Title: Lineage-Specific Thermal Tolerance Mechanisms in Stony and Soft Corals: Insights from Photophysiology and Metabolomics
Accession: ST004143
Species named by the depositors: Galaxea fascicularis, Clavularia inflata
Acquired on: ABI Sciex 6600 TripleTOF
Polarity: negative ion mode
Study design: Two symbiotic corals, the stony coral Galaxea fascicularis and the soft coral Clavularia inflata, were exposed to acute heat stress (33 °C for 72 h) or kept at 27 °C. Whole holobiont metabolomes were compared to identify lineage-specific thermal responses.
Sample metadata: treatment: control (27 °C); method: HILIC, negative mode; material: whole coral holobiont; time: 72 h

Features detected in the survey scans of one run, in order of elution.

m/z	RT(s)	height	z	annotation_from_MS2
474.939	364	4.0e4	1
204.970	365	5.9e4	1
270.942	365	5.9e4	1
392.937	365	4.2e4	1
188.939	366	5.7e4	1
145.062	369	7.5e4	1	C5H9N2O3-
487.177	376	6.3e4	-
186.040	399	4.7e4	1
96.960	410	6.7e5	-
79.957	410	4.8e4	-
98.956	410	4.0e4	-
194.927	411	1.4e5	-
174.937	411	4.0e4	-
238.892	415	1.0e6	1
298.858	415	4.2e4	-
515.163	473	2.7e5	1
318.858	478	6.9e4	-
248.977	618	1.2e6	-
